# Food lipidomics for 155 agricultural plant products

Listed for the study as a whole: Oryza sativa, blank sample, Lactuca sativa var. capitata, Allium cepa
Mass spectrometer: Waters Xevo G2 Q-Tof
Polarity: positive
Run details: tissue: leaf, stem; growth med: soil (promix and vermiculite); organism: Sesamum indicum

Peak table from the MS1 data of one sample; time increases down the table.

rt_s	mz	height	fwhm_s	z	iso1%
414	858.6842	3.8e2	2	-	-
414	608.5888	3.1e2	2	-	-
414	875.7462	8.8e2	2	-	-
414	167.0355	3.7e2	2	-	-
414	137.1086	3.6e2	2	-	-
414	170.1301	7.4e2	3	-	-
414	786.5971	5.3e2	3	-	-
415	784.5583	6.9e2	3	-	-
415	899.7238	6.5e2	2	-	-
415	872.7046	5.7e2	2	-	-
415	486.7713	4.3e2	3	-	-
415	690.5137	4.2e2	2	-	-
415	567.4371	4.1e2	3	-	-
415	535.5176	2.9e2	3	-	-
415	901.5318	1.2e3	2	2	118
415	566.4429	6.5e2	3	-	-
415	549.5264	5.6e2	3	-	-
415	867.6303	4.9e2	3	-	-
415	855.5219	4.2e2	1	-	-
415	850.5787	2.9e2	1	-	-
415	885.7092	7.7e2	2	-	-
415	111.0947	4.7e2	2	-	-
415	914.7693	3.9e2	4	-	-
415	338.3463	3.5e2	3	-	-
416	901.5463	8.8e2	2	2	140
416	759.5767	6.4e2	8	-	-
416	923.6906	5.2e2	2	-	-
416	766.6146	3.2e2	1	-	-
416	915.5588	3.0e2	4	-	-
416	566.4668	6.5e2	2	-	-
416	899.7448	5.0e2	2	-	-
416	879.7095	4.2e2	4	-	-
416	907.5265	3.8e2	6	-	-
416	714.5075	3.8e2	1	-	-
416	681.6170	3.2e2	5	-	-
416	902.5434	1.3e3	4	-	-
416	874.5737	4.9e2	4	-	-
416	1470.0036	3.4e2	3	-	-
416	383.3655	8.8e2	2	-	-
416	581.5835	8.3e2	5	-	-
416	149.0251	7.3e2	10	-	-
416	427.3786	5.0e2	4	-	-
416	171.1502	5.0e2	5	-	-
416	781.5526	3.2e2	7	-	-
417	874.5873	6.8e2	4	-	-
417	703.6015	6.6e2	2	-	-
417	887.5715	5.6e2	2	-	-
417	190.9589	4.9e2	7	-	-
417	1060.8275	3.6e2	4	-	-
417	896.7152	3.2e2	5	-	-
417	190.9612	6.8e2	7	-	-
417	782.5584	6.2e2	9	-	-
417	685.6191	4.8e2	5	-	-
417	896.6957	4.3e2	4	-	-
417	171.1426	4.2e2	3	-	-
417	895.5360	3.0e2	5	-	-
417	1449.9893	5.1e2	3	1	66
417	551.4307	3.0e2	2	-	-
417	880.7075	3.0e2	4	-	-
418	1441.9977	9.6e2	6	-	-
418	756.5426	8.5e2	4	-	-
418	626.5707	8.2e2	5	-	-
418	665.6283	8.2e2	4	-	-
418	902.0532	6.6e2	3	-	-
418	893.5409	6.4e2	5	-	-
418	901.5355	6.2e2	2	-	-
418	760.5859	6.0e2	3	-	-
418	784.6056	5.1e2	4	-	-
418	649.6063	3.1e2	5	-	-
418	409.3817	8.6e2	5	-	-
418	780.5504	4.6e2	5	-	-
418	199.1708	3.1e2	7	-	-
419	429.3704	9.6e2	12	-	-
419	1469.0435	6.4e2	3	-	-
419	877.7163	4.0e2	4	-	-
419	338.3485	3.4e2	3	-	-
419	812.6038	3.4e2	5	-	-
420	876.7365	7.6e2	5	-	-
420	443.3666	4.7e2	2	-	-
420	708.6372	2.9e2	3	-	-
420	846.3018	9.2e2	4	1	80
420	714.5044	3.5e2	6	-	-
420	167.0332	3.4e2	4	-	-
421	620.6005	7.5e2	7	1	46
421	760.6017	5.0e2	5	1	58
421	876.6975	4.7e2	5	-	-
421	722.6731	1.4e3	5	1	64
421	724.7169	6.0e2	6	-	-
421	579.4634	4.7e2	4	-	-
421	551.4231	4.7e2	14	-	-
421	129.1046	4.4e2	5	-	-
421	171.1546	3.7e2	6	-	-
422	537.4417	1.3e3	11	-	-
422	188.9588	7.2e2	7	-	-
422	149.9320	6.6e2	11	-	-
422	1450.0139	5.4e2	4	-	-
422	549.5242	4.1e2	7	-	-
422	725.7078	3.4e2	3	-	-
422	493.5084	3.3e2	5	-	-
422	855.5232	1.2e3	5	-	-
422	663.6079	3.8e2	8	-	-
422	662.6162	3.8e2	6	-	-
422	125.1077	3.6e2	5	-	-
422	443.3722	3.4e2	4	-	-
422	900.7712	3.1e2	7	-	-
423	749.6224	1.3e3	4	-	-
423	633.5935	1.1e3	9	-	-
423	748.6124	8.3e2	7	-	-
423	856.5468	6.6e2	4	-	-
423	597.5214	5.7e2	7	-	-
423	909.5343	5.5e2	8	-	-
423	627.5801	4.8e2	9	-	-
423	338.3449	4.0e2	8	-	-
423	392.2848	3.9e2	12	-	-
424	594.4727	1.3e3	5	-	-
424	856.5230	1.0e3	6	-	-
424	595.4911	8.9e2	10	-	-
424	690.5130	6.2e2	16	-	-
424	149.9270	5.9e2	5	-	-
424	301.2188	4.7e2	10	-	-
424	757.5589	4.4e2	19	-	-
425	634.6125	1.4e3	5	1	39
425	759.5635	5.0e2	8	-	-
426	457.3505	7.4e2	7	-	-
426	1079.7888	6.4e2	9	-	-
426	894.5207	4.3e2	3	-	-
427	155.1161	4.0e2	7	-	-
428	1079.7648	1.3e3	12	1	68
428	429.3747	9.1e2	5	-	-
428	812.6573	8.4e2	6	-	-
428	190.9559	5.4e2	11	-	-
428	914.7769	4.6e2	5	-	-
428	916.7967	4.5e2	6	-	-
428	259.2400	4.3e2	6	-	-
428	898.5427	3.8e2	8	-	-
428	171.1470	3.2e2	9	-	-
429	397.3823	1.1e3	10	1	33
429	151.0749	9.8e2	7	-	-
429	533.4296	7.8e2	5	-	-
429	686.6506	5.6e2	6	-	-
429	545.5144	5.5e2	10	-	-
429	445.3712	4.8e2	9	-	-
429	786.6059	4.5e2	14	-	-
429	814.6303	4.4e2	12	-	-
429	545.5369	3.3e2	8	-	-
429	177.1652	3.1e2	14	-	-
430	191.1070	1.4e3	5	-	-
430	765.6115	6.6e2	4	-	-
430	395.3693	5.5e2	9	-	-
430	552.4243	3.1e2	9	-	-
431	918.7491	1.5e3	4	-	-
431	893.7422	9.5e2	8	-	-
431	581.4594	6.9e2	6	-	-
431	808.6806	6.4e2	8	-	-
431	809.6889	5.8e2	9	-	-
431	1444.0177	5.6e2	7	-	-
431	894.5500	4.5e2	13	-	-
431	395.2882	4.2e2	6	-	-
432	766.6451	1.3e3	5	1	75
432	873.5899	1.3e3	4	-	-
432	895.6784	9.8e2	5	-	-
432	1006.8057	8.9e2	4	-	-
432	674.6506	8.8e2	6	-	-
432	902.0439	7.9e2	6	2	129
432	691.6356	5.0e2	5	-	-
432	825.6937	5.0e2	7	-	-
432	901.7776	4.4e2	9	-	-
432	760.5732	4.0e2	8	-	-
432	891.5265	3.4e2	9	-	-
433	952.7804	1.3e3	7	1	74
433	780.5446	5.1e2	8	-	-
433	430.3757	4.6e2	3	-	-
433	901.0320	3.3e2	6	-	-
434	901.5313	7.3e2	6	-	-
434	391.2781	7.6e2	7	-	-
434	891.5419	4.7e2	5	-	-
434	916.5585	3.1e2	7	-	-
435	892.7479	1.2e3	1	-	-
435	169.1350	7.2e2	11	-	-
435	932.7732	7.0e2	2	-	-
435	784.5903	5.3e2	4	-	-
435	151.1277	3.4e2	3	-	-
435	745.9942	3.4e2	3	-	-
435	1469.0167	9.0e2	9	1	67
435	149.9314	8.3e2	20	-	-
435	565.5464	7.9e2	12	-	-
435	690.6285	7.2e2	2	-	-
435	826.7300	7.0e2	2	-	-
435	653.5909	5.8e2	4	-	-
435	630.5902	5.5e2	1	-	-
435	1413.8814	4.9e2	2	-	-
435	167.0392	4.8e2	2	-	-
435	919.7360	4.7e2	2	-	-
435	782.5856	4.5e2	7	-	-
435	553.4469	4.4e2	3	-	-
435	994.8112	3.2e2	2	1	71
435	993.8097	3.1e2	3	-	-
435	898.7253	8.3e2	3	1	68
435	652.5950	8.2e2	7	1	46
435	429.3726	8.0e2	2	-	-
